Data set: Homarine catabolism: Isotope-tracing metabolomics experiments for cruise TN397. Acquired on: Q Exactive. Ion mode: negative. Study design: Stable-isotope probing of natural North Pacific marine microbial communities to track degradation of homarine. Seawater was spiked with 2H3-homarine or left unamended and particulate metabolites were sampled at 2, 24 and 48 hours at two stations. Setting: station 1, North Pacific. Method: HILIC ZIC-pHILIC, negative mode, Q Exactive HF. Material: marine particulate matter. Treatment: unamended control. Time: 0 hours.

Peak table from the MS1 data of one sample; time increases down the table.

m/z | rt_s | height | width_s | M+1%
176.0572 | 533 | 7.3e4 | 12 | -
191.0570 | 533 | 7.0e4 | 11 | -
151.0506 | 533 | 6.8e4 | 9 | -
174.0667 | 533 | 6.6e4 | 7 | -
239.1060 | 533 | 6.4e4 | 35 | -
150.0301 | 533 | 6.2e4 | 34 | -
110.0237 | 533 | 6.2e4 | 36 | -
164.0823 | 533 | 6.2e4 | 18 | -
93.0447 | 533 | 6.2e4 | 6 | -
126.0300 | 533 | 5.9e4 | 20 | -
242.1041 | 533 | 5.7e4 | 46 | -
187.0732 | 533 | 5.3e4 | 6 | -
119.0353 | 533 | 5.3e4 | 20 | -
112.0506 | 533 | 5.1e4 | 6 | -
176.0460 | 533 | 4.9e4 | 11 | -
153.0296 | 533 | 4.7e4 | 5 | -
154.0865 | 533 | 4.7e4 | 31 | -
178.0616 | 534 | 9.5e4 | 7 | -
204.0887 | 534 | 8.0e4 | 19 | -
228.0889 | 534 | 6.7e4 | 13 | -
186.0435 | 534 | 5.9e4 | 30 | -
200.0575 | 534 | 5.5e4 | 7 | -
243.1000 | 534 | 4.7e4 | 7 | -
183.0671 | 535 | 9.0e4 | 17 | -
165.0775 | 535 | 8.2e4 | 43 | -
191.0933 | 535 | 7.4e4 | 15 | -
210.0784 | 535 | 7.3e4 | 7 | -
142.0402 | 535 | 7.2e4 | 21 | -
199.0735 | 535 | 7.1e4 | 17 | -
169.0514 | 535 | 6.0e4 | 10 | -
170.9963 | 537 | 7.5e4 | 29 | -
135.8939 | 537 | 6.6e4 | 42 | -
61.0431 | 538 | 4.3e4 | 9 | -
136.8907 | 539 | 1.6e5 | 61 | -
167.8361 | 539 | 5.2e4 | 39 | -
169.8334 | 539 | 5.2e4 | 30 | -
132.8669 | 540 | 7.0e4 | 45 | -
201.1130 | 540 | 4.5e4 | 8 | -
130.9564 | 541 | 3.7e5 | 26 | -
133.0146 | 541 | 1.1e5 | 12 | -
96.9207 | 541 | 4.5e4 | 15 | -
134.8938 | 542 | 4.7e5 | 77 | -
61.0271 | 542 | 8.4e4 | 25 | -
188.0155 | 542 | 6.8e4 | 10 | -
183.9512 | 542 | 5.8e4 | 40 | -
76.9869 | 543 | 2.5e5 | 8 | -
186.0184 | 543 | 1.3e5 | 13 | -
61.9982 | 544 | 9.2e4 | 48 | -
61.0040 | 544 | 6.6e4 | 21 | -
115.0755 | 545 | 1.7e5 | 52 | -
210.0784 | 545 | 6.3e4 | 20 | -
151.0254 | 546 | 3.4e5 | 16 | -
132.9534 | 546 | 1.8e5 | 20 | -
244.0828 | 546 | 1.4e5 | 17 | -
209.9340 | 546 | 1.1e5 | 24 | -
157.9075 | 546 | 1.3e5 | 36 | -
92.9269 | 547 | 4.9e5 | 18 | -
155.9104 | 547 | 1.3e5 | 35 | -
328.1691 | 547 | 5.2e4 | 19 | -
210.9315 | 548 | 3.9e5 | 28 | -
188.0574 | 548 | 5.1e4 | 33 | -
312.9090 | 549 | 8.0e4 | 17 | -
288.9093 | 549 | 6.9e4 | 16 | -
286.9123 | 550 | 1.2e5 | 22 | -
94.9240 | 551 | 3.5e5 | 18 | -
96.9208 | 551 | 6.2e4 | 6 | -
93.0447 | 551 | 4.7e4 | 30 | -
195.0439 | 551 | 4.6e4 | 9 | -
82.0399 | 552 | 4.0e5 | 23 | -
136.0508 | 552 | 3.6e5 | 29 | -
174.0667 | 552 | 5.2e4 | 40 | -
193.0727 | 552 | 5.1e4 | 15 | -
158.0717 | 552 | 4.4e4 | 16 | -
330.9194 | 554 | 1.4e5 | 26 | -
332.9164 | 554 | 5.3e4 | 28 | -
258.9213 | 554 | 4.9e4 | 28 | -
232.9247 | 555 | 6.5e4 | 16 | -
117.0187 | 555 | 4.8e4 | 16 | -
128.8912 | 557 | 3.5e5 | 76 | -
135.0555 | 557 | 5.6e4 | 31 | -
134.8644 | 558 | 5.0e4 | 27 | -
61.0272 | 558 | 6.1e4 | 31 | -
119.0354 | 558 | 4.7e4 | 39 | -
92.9269 | 561 | 5.4e5 | 12 | -
96.9209 | 561 | 8.1e4 | 9 | -
129.0548 | 561 | 4.3e4 | 12 | -
142.9720 | 562 | 7.1e4 | 16 | -
257.9393 | 563 | 2.0e5 | 78 | -
94.9240 | 564 | 4.1e5 | 52 | -
248.0538 | 565 | 2.5e5 | 119 | -
196.0647 | 566 | 1.7e5 | 80 | -
61.0364 | 566 | 6.6e4 | 44 | -
92.9589 | 566 | 4.9e4 | 76 | -
89.0134 | 568 | 1.3e5 | 50 | -
131.0354 | 569 | 4.0e5 | 15 | -
93.0083 | 569 | 3.2e5 | 34 | -
122.0350 | 569 | 2.6e5 | 18 | -
188.0929 | 569 | 6.5e4 | 30 | -
115.0292 | 569 | 5.8e4 | 10 | -
166.0617 | 569 | 5.6e4 | 19 | -
98.0349 | 569 | 5.3e4 | 9 | -
169.0514 | 569 | 4.7e4 | 15 | -
151.0617 | 569 | 4.7e4 | 21 | -
247.0609 | 569 | 6.4e4 | 40 | -
214.0810 | 569 | 5.8e4 | 12 | -
61.0019 | 571 | 1.1e5 | 8 | -
96.9209 | 571 | 7.8e4 | 18 | -
76.9869 | 575 | 1.6e5 | 6 | -
179.0569 | 575 | 4.6e4 | 23 | -
91.0291 | 576 | 4.7e5 | 15 | -
99.0189 | 576 | 1.2e5 | 12 | -
61.0044 | 576 | 4.6e4 | 10 | -
117.0198 | 579 | 4.8e4 | 11 | -
156.0559 | 579 | 4.7e4 | 53 | -
200.0938 | 579 | 4.5e4 | 7 | -
201.0777 | 579 | 4.5e4 | 16 | -
94.0036 | 580 | 5.1e4 | 28 | -
259.9364 | 582 | 7.7e4 | 18 | -
158.0465 | 585 | 4.7e4 | 42 | -
99.0189 | 588 | 1.1e5 | 21 | -
140.9750 | 593 | 3.1e5 | 16 | -
155.0012 | 593 | 1.7e5 | 31 | -
92.0243 | 594 | 4.6e5 | 14 | -
160.0622 | 594 | 5.5e4 | 14 | -
132.0558 | 595 | 4.7e5 | 4 | -
195.0439 | 595 | 5.3e4 | 12 | -
78.9177 | 597 | 3.0e5 | 32 | -
244.0828 | 598 | 2.0e5 | 13 | 14
187.0972 | 598 | 7.4e4 | 12 | -
96.9210 | 598 | 7.1e4 | 14 | -
291.0669 | 604 | 5.7e4 | 9 | -
289.0700 | 605 | 1.7e5 | 12 | -
96.9202 | 605 | 7.3e4 | 21 | -
61.0167 | 607 | 3.1e5 | 10 | -
250.0490 | 607 | 6.2e4 | 71 | -
93.0196 | 607 | 5.4e4 | 19 | -
97.0184 | 607 | 4.5e4 | 32 | -
89.9686 | 608 | 3.4e5 | 20 | -
99.0188 | 608 | 9.5e4 | 13 | -
74.9390 | 609 | 4.4e5 | 27 | -
61.0007 | 609 | 1.4e5 | 21 | -
194.8036 | 611 | 4.6e4 | 30 | -
92.0243 | 612 | 4.6e5 | 23 | -
91.0290 | 612 | 3.4e5 | 5 | 8
112.9982 | 612 | 1.5e5 | 125 | -
132.0558 | 613 | 5.0e5 | 37 | -
107.0370 | 613 | 5.7e4 | 19 | -
210.0784 | 613 | 4.4e4 | 8 | -
61.0015 | 614 | 7.1e4 | 11 | -
61.0175 | 616 | 2.1e5 | 6 | -
61.0166 | 619 | 2.6e5 | 8 | -
99.0188 | 619 | 8.5e4 | 8 | -
80.0243 | 619 | 9.0e4 | 22 | -
96.9210 | 619 | 7.2e4 | 16 | -
94.0036 | 619 | 5.0e4 | 4 | -
166.0364 | 621 | 4.8e4 | 7 | -
91.0291 | 623 | 3.8e5 | 14 | -
109.0397 | 623 | 3.6e5 | 15 | -
107.0433 | 623 | 3.1e5 | 26 | -
99.0189 | 623 | 9.0e4 | 9 | -
61.0008 | 624 | 1.2e5 | 6 | -
125.9454 | 625 | 1.9e5 | 26 | -
91.0291 | 630 | 2.9e5 | 8 | -
154.0172 | 630 | 1.3e5 | 15 | -
116.0011 | 633 | 4.3e4 | 12 | -
128.9982 | 635 | 4.4e4 | 40 | -
94.9240 | 636 | 3.5e5 | 16 | -
461.9914 | 636 | 8.6e4 | 24 | -
131.0008 | 636 | 5.3e4 | 28 | -
99.0188 | 636 | 8.1e4 | 8 | -
109.0397 | 638 | 2.6e5 | 7 | -
167.0204 | 639 | 5.0e5 | 13 | -
245.0434 | 640 | 1.2e5 | 10 | -
199.9699 | 640 | 1.2e5 | 43 | -
624.9954 | 640 | 8.0e4 | 11 | -
191.0559 | 640 | 5.2e4 | 15 | -
513.9963 | 640 | 4.8e4 | 27 | -
837.0086 | 640 | 4.6e4 | 32 | -
838.0072 | 641 | 8.1e4 | 14 | -
99.0186 | 641 | 6.4e4 | 4 | -
126.9025 | 641 | 6.3e4 | 14 | -
381.4878 | 641 | 5.6e4 | 24 | -
135.0289 | 642 | 1.7e5 | 14 | -
382.4864 | 642 | 8.8e4 | 21 | -
491.4885 | 642 | 6.0e4 | 33 | -
328.4846 | 643 | 1.7e5 | 28 | -
61.0167 | 644 | 1.5e5 | 8 | -
289.0700 | 644 | 7.3e4 | 12 | -
695.9993 | 644 | 5.9e4 | 14 | -
246.9824 | 645 | 1.7e5 | 41 | -
488.4932 | 645 | 6.2e4 | 16 | -
384.4838 | 645 | 5.1e4 | 29 | -
330.4817 | 646 | 1.6e5 | 33 | -
123.9483 | 647 | 2.9e5 | 36 | -
596.4967 | 647 | 7.6e4 | 28 | -
252.9736 | 647 | 7.5e4 | 30 | -
696.6647 | 647 | 7.1e4 | 6 | -
694.0023 | 647 | 5.4e4 | 17 | -
499.6575 | 647 | 4.7e4 | 14 | -
411.9837 | 648 | 1.0e5 | 23 | -
357.9818 | 649 | 1.1e5 | 23 | -
516.9918 | 649 | 7.8e4 | 30 | -
410.9850 | 649 | 7.2e4 | 12 | -
598.4936 | 649 | 7.1e4 | 27 | -
621.9995 | 649 | 7.0e4 | 11 | -
385.4822 | 649 | 5.2e4 | 25 | -
783.0067 | 649 | 4.3e4 | 14 | -
106.9217 | 650 | 2.1e5 | 42 | -
409.9865 | 650 | 1.5e5 | 34 | -
515.9932 | 650 | 1.0e5 | 22 | -
358.9806 | 650 | 9.9e4 | 20 | -
327.4860 | 650 | 9.6e4 | 29 | -
517.9904 | 650 | 9.0e4 | 21 | -
489.4916 | 650 | 8.4e4 | 18 | -
436.4883 | 650 | 8.0e4 | 28 | -
569.9950 | 650 | 6.3e4 | 19 | -
353.9878 | 650 | 5.8e4 | 9 | -
332.4788 | 650 | 5.8e4 | 19 | -
544.4917 | 650 | 5.4e4 | 9 | -
146.9662 | 650 | 5.4e4 | 38 | -
838.6729 | 650 | 5.3e4 | 8 | 124
301.9829 | 650 | 3.1e5 | 39 | -
123.9483 | 650 | 3.0e5 | 8 | -
303.9800 | 650 | 2.9e5 | 32 | -
356.9834 | 650 | 2.0e5 | 25 | -
91.9656 | 650 | 1.5e5 | 37 | -
460.9930 | 650 | 1.5e5 | 31 | -
407.9895 | 650 | 1.2e5 | 23 | -
331.4803 | 650 | 1.2e5 | 26 | -
490.4902 | 650 | 1.0e5 | 10 | -
435.4899 | 650 | 9.1e4 | 11 | -
174.0767 | 650 | 8.8e4 | 9 | -
623.9969 | 650 | 8.2e4 | 18 | -
110.9158 | 650 | 7.9e4 | 29 | -
837.3413 | 650 | 7.6e4 | 9 | -
622.9980 | 650 | 7.6e4 | 9 | -
595.4986 | 650 | 6.9e4 | 18 | -
519.9869 | 650 | 6.7e4 | 7 | -
836.6757 | 650 | 6.3e4 | 16 | -
570.9934 | 650 | 6.3e4 | 13 | -
498.9909 | 650 | 6.1e4 | 8 | -
487.4945 | 650 | 5.5e4 | 9 | -
840.0038 | 650 | 5.4e4 | 20 | -
438.4853 | 650 | 5.3e4 | 10 | -
543.4933 | 650 | 5.2e4 | 11 | -
730.0042 | 650 | 4.5e4 | 22 | 66
302.9812 | 650 | 4.5e4 | 26 | -
125.9454 | 651 | 3.1e5 | 29 | -
462.9901 | 651 | 2.4e5 | 29 | 46
108.9188 | 651 | 2.2e5 | 41 | -
354.9862 | 651 | 2.1e5 | 27 | -
250.9765 | 651 | 2.0e5 | 35 | -
299.9859 | 651 | 1.7e5 | 30 | -
355.9848 | 651 | 1.4e5 | 30 | -
127.9425 | 651 | 9.8e4 | 37 | -
157.0099 | 651 | 9.2e4 | 11 | -
408.9881 | 651 | 8.4e4 | 22 | -
695.3334 | 651 | 8.0e4 | 6 | -
466.9840 | 651 | 6.8e4 | 29 | -
694.6683 | 651 | 6.7e4 | 10 | -
542.4950 | 651 | 5.5e4 | 17 | -
352.9893 | 651 | 4.9e4 | 35 | -
594.4999 | 651 | 4.5e4 | 14 | -
514.9942 | 651 | 4.3e4 | 30 | -
197.9728 | 652 | 5.2e5 | 44 | -
144.9691 | 652 | 4.0e5 | 42 | -
329.4832 | 652 | 2.2e5 | 27 | -
597.4952 | 652 | 8.2e4 | 20 | -
383.4848 | 652 | 7.5e4 | 25 | -
836.0101 | 652 | 7.3e4 | 13 | -
625.9941 | 652 | 5.1e4 | 25 | 32
305.9771 | 653 | 1.3e5 | 34 | -
437.4867 | 653 | 8.1e4 | 26 | -
118.0500 | 655 | 5.9e4 | 13 | -
184.0069 | 657 | 2.2e5 | 270 | -
110.9250 | 658 | 2.5e5 | 13 | 15
108.9009 | 658 | 4.3e4 | 7 | -
98.9728 | 659 | 1.5e5 | 83 | -
199.0045 | 659 | 1.2e5 | 8 | -
128.8997 | 659 | 9.0e4 | 10 | -
114.9194 | 660 | 5.0e4 | 10 | -
144.8689 | 661 | 2.0e5 | 24 | -
146.8659 | 661 | 1.9e5 | 29 | -
126.9026 | 661 | 1.2e5 | 10 | -
148.8630 | 661 | 7.6e4 | 6 | -
112.9845 | 661 | 5.4e4 | 48 | -
169.0976 | 661 | 4.8e4 | 21 | -
94.9240 | 661 | 4.9e5 | 21 | -
134.8827 | 661 | 1.5e5 | 5 | -
330.9196 | 661 | 1.1e5 | 5 | 33
96.9510 | 661 | 4.4e4 | 13 | -
134.8937 | 662 | 3.6e5 | 11 | -
97.9720 | 662 | 2.3e5 | 51 | -
159.9048 | 662 | 1.2e5 | 4 | -
286.9123 | 662 | 1.2e5 | 21 | -
94.9560 | 662 | 6.6e4 | 14 | -
211.9310 | 662 | 6.1e4 | 15 | -
132.8669 | 662 | 4.8e4 | 17 | -
126.0022 | 662 | 4.7e4 | 7 | -
167.8361 | 662 | 4.3e4 | 15 | -
61.0175 | 663 | 4.3e5 | 6 | -
209.9339 | 663 | 1.5e5 | 10 | -
182.9297 | 663 | 1.4e5 | 4 | -
136.8908 | 663 | 1.1e5 | 12 | -
74.9608 | 663 | 6.0e4 | 23 | -
79.9562 | 663 | 5.0e4 | 6 | -
181.9655 | 663 | 4.8e4 | 6 | -
91.0290 | 664 | 5.5e5 | 8 | -
92.9588 | 664 | 1.2e5 | 19 | -
108.9364 | 664 | 7.9e4 | 15 | -
135.8939 | 664 | 4.9e4 | 11 | -
228.0697 | 665 | 4.5e4 | 9 | -
225.0893 | 665 | 4.3e4 | 15 | -
130.0274 | 667 | 4.4e4 | 11 | -
154.0614 | 668 | 7.2e4 | 17 | -
288.9093 | 668 | 6.3e4 | 17 | -
166.0537 | 669 | 5.2e5 | 81 | -
169.8334 | 669 | 6.0e4 | 11 | -
178.0617 | 670 | 4.9e4 | 9 | -
150.0301 | 670 | 4.9e4 | 22 | -
211.9120 | 670 | 4.6e4 | 11 | -
239.1061 | 670 | 4.5e4 | 21 | -
188.0574 | 670 | 4.4e4 | 9 | -
215.0327 | 671 | 6.5e4 | 23 | -
195.0506 | 671 | 5.9e4 | 6 | -
179.0345 | 671 | 5.6e4 | 6 | -
96.9184 | 671 | 4.4e4 | 13 | -
90.9702 | 672 | 5.5e5 | 13 | -
61.0013 | 672 | 4.0e5 | 6 | -
95.9791 | 672 | 3.9e5 | 13 | -
100.9845 | 672 | 1.2e5 | 11 | -
61.0268 | 672 | 7.2e4 | 21 | -
156.9426 | 672 | 6.2e4 | 11 | -
77.9685 | 672 | 5.5e4 | 17 | -
312.1305 | 674 | 6.2e4 | 11 | -
95.9750 | 674 | 2.2e5 | 13 | -
165.0400 | 674 | 7.0e4 | 17 | -
132.9834 | 675 | 8.6e4 | 15 | -
140.9647 | 675 | 6.8e4 | 21 | -
61.0028 | 676 | 1.7e5 | 5 | -
173.9569 | 676 | 1.1e5 | 11 | -
232.9246 | 676 | 9.6e4 | 17 | -
61.0038 | 676 | 8.4e4 | 12 | -
148.9611 | 676 | 5.6e4 | 19 | -
129.0184 | 678 | 5.4e5 | 13 | 8
85.0284 | 678 | 1.8e5 | 20 | -
129.0912 | 678 | 1.1e5 | 36 | -
214.0799 | 678 | 9.0e4 | 8 | -
61.0362 | 678 | 7.6e4 | 16 | -
138.0188 | 679 | 7.8e4 | 42 | -
280.1041 | 679 | 7.4e4 | 10 | -
146.0352 | 680 | 1.2e5 | 31 | -
210.0783 | 680 | 5.8e4 | 18 | -
325.0310 | 680 | 4.6e4 | 9 | -
90.0087 | 681 | 2.8e5 | 12 | -
96.0556 | 681 | 1.5e5 | 55 | -
201.0777 | 681 | 7.7e4 | 14 | -
92.0325 | 682 | 7.3e4 | 29 | -
156.0560 | 682 | 7.2e4 | 21 | -
174.0667 | 682 | 6.2e4 | 8 | -
289.0545 | 683 | 1.3e5 | 11 | -
289.0419 | 683 | 8.1e4 | 11 | -
138.0301 | 683 | 7.0e4 | 19 | -
237.0614 | 683 | 6.8e4 | 8 | -
535.1522 | 684 | 3.4e5 | 7 | 35
122.0349 | 684 | 2.5e5 | 4 | -
283.2646 | 684 | 1.1e5 | 95 | -
557.1345 | 684 | 8.3e4 | 6 | -
178.0365 | 684 | 8.1e4 | 12 | -
184.0624 | 684 | 7.4e4 | 16 | -
174.0779 | 684 | 5.0e4 | 13 | -
81.0447 | 685 | 3.8e5 | 35 | -
148.0508 | 685 | 3.7e5 | 16 | -
441.0377 | 685 | 1.9e5 | 9 | -
88.0393 | 685 | 7.1e4 | 19 | -
73.0158 | 685 | 6.3e4 | 7 | -
200.0938 | 685 | 5.6e4 | 27 | -
213.0882 | 685 | 4.7e4 | 9 | -
161.0826 | 686 | 8.5e4 | 21 | -
164.0823 | 686 | 8.0e4 | 12 | -
185.0827 | 686 | 5.9e4 | 32 | -
115.0390 | 687 | 1.8e5 | 17 | -
331.1152 | 687 | 9.2e4 | 6 | -
210.0593 | 687 | 8.6e4 | 12 | -
179.0569 | 687 | 5.1e4 | 8 | -
205.1595 | 688 | 7.1e4 | 101 | -
164.0459 | 688 | 6.9e4 | 19 | -
167.0432 | 688 | 6.8e4 | 8 | -
82.0399 | 688 | 5.6e5 | 36 | -
122.0349 | 688 | 3.5e5 | 3 | -
115.0754 | 688 | 2.6e5 | 212 | -
195.0507 | 688 | 1.0e5 | 12 | -
205.0720 | 688 | 6.6e4 | 29 | -
176.0824 | 688 | 6.6e4 | 9 | -
93.0196 | 688 | 6.5e4 | 11 | -
178.0616 | 688 | 6.2e4 | 9 | -
68.0243 | 688 | 5.8e4 | 9 | -
94.0400 | 688 | 4.5e4 | 17 | -
127.0503 | 689 | 1.5e5 | 14 | -
173.0452 | 690 | 1.5e5 | 26 | -
